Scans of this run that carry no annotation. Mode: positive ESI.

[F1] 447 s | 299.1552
198.992	1000
208.986	399
142.089	336
210.982	327
271.099	327
113.063	264
200.993	264
272.103	264
281.119	251
219.170	224

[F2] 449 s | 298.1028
198.994	1000
208.993	662
200.995	258
271.099	242
253.081	219
169.977	200
143.956	189
180.984	189
181.048	173
209.986	169

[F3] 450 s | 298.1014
208.987	1000
198.995	680
180.981	357
222.150	227
200.990	223
250.928	223
108.088	218
271.109	210
256.991	193
116.046	189

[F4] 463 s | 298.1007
208.988	1000
198.994	305
154.950	208
199.027	173
221.197	170
205.013	164
200.987	151
189.096	148
182.975	145
271.099	141

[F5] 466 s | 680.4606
495.264	1000
551.331	729
663.454	512
607.388	504
608.394	340
496.266	326
552.338	262
439.205	250
664.464	207
186.996	187

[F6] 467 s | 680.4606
551.326	1000
495.264	714
663.450	474
552.337	402
607.388	399
269.002	257
496.274	192
664.457	190
439.199	176
608.394	161

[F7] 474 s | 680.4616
495.263	1000
607.384	842
551.328	746
663.451	635
552.336	363
496.270	283
497.259	277
664.458	246
608.394	207
439.201	197

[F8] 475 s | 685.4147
665.477	1000
186.995	792
497.291	773
169.197	735
344.979	622
133.090	585
158.989	547
407.853	547
258.245	509
546.929	481

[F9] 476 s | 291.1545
248.107	1000
235.100	934
104.997	918
259.118	918
219.249	885
265.035	869
134.908	853
222.097	819
246.123	787
247.119	787

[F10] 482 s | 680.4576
495.267	1000
551.330	707
607.393	510
663.451	477
552.336	466
608.388	358
496.277	251
268.999	227
439.207	224
664.457	173

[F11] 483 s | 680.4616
551.331	1000
607.385	674
495.261	668
663.455	588
552.333	434
496.272	428
664.460	373
608.397	273
439.207	229
268.996	215

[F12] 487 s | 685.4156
609.391	1000
552.347	965
496.273	907
551.324	872
497.270	825
371.846	791
584.719	756
495.262	744
665.465	674
495.189	663

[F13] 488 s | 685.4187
497.271	1000
609.395	530
344.988	508
496.261	500
553.320	470
552.337	462
343.127	447
416.878	417
122.985	409
181.013	394

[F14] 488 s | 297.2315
198.992	1000
208.989	473
295.221	226
200.001	222
270.106	176
180.989	167
271.094	167
159.955	163
156.892	155
281.082	155

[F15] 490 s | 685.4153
268.994	1000
304.967	913
254.975	750
608.384	721
553.337	683
609.391	663
497.274	635
443.854	606
496.268	606
282.280	558

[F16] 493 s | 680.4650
607.389	1000
495.263	930
551.329	781
663.458	545
608.385	334
439.202	309
552.324	294
269.002	257
496.265	243
664.455	222

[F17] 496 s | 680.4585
607.391	1000
551.331	932
495.269	610
552.332	463
663.455	451
439.199	375
496.273	359
608.397	230
664.465	204
268.999	142

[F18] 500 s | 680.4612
495.267	1000
551.331	715
607.388	669
663.449	572
608.392	352
552.329	302
496.275	288
186.999	255
439.204	222
664.457	210

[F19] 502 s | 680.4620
551.324	1000
495.263	982
607.390	749
664.450	573
663.450	570
608.387	518
496.265	305
552.328	303
665.454	258
439.204	196

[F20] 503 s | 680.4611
495.265	1000
551.330	770
607.390	577
496.269	506
439.203	389
608.395	367
664.453	293
552.331	289
663.451	287
553.326	144

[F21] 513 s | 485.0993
301.058	1000
227.047	941
225.044	899
104.992	763
283.053	746
184.895	670
299.070	644
228.033	602
226.041	593
254.981	534

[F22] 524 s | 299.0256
198.995	1000
210.985	235
199.996	115
208.990	109
292.254	99
98.973	91
203.238	89
81.939	87
163.916	85
182.978	83

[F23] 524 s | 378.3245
129.984	1000
135.003	897
104.990	888
184.887	612
168.000	466
45.068	405
312.982	388
328.862	379
187.000	371
376.262	371

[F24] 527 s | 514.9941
186.996	1000
268.999	590
104.991	484
184.890	223
266.887	157
194.120	149
186.945	134
127.944	129
292.961	129
128.955	124

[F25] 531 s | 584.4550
186.997	1000
282.281	714
104.994	643
269.000	423
284.283	417
272.958	319
172.982	313
329.317	308
184.897	297
286.290	297

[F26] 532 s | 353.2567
104.991	1000
186.997	788
269.005	306
130.004	174
165.044	172
109.035	129
186.889	121
163.171	118
284.279	115
206.969	110

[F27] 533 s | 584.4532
269.001	1000
104.992	822
186.994	751
133.088	427
282.276	314
198.226	272
187.997	225
410.957	221
255.025	216
300.322	216

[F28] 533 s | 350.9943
104.992	1000
186.998	490
184.891	359
107.121	108
188.016	108
189.051	106
90.862	102
349.282	99
88.868	93
184.974	93

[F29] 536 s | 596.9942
186.998	1000
269.002	310
104.992	238
348.896	235
266.894	191
311.317	161
283.287	155
267.887	152
242.865	144
184.887	139

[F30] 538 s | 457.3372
128.956	1000
129.995	778
378.368	537
374.168	500
376.327	472
186.999	463
180.990	454
209.149	454
104.994	435
142.816	426

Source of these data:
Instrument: impact
Material: sea surface water
Method: injection 20 uL
Extract: C18 solid-phase filter
Dataset: CAICE CARB C18 Aerosol Headspace Samples Maxis Impact LCMS Runs
Tags: CAICE
Accession: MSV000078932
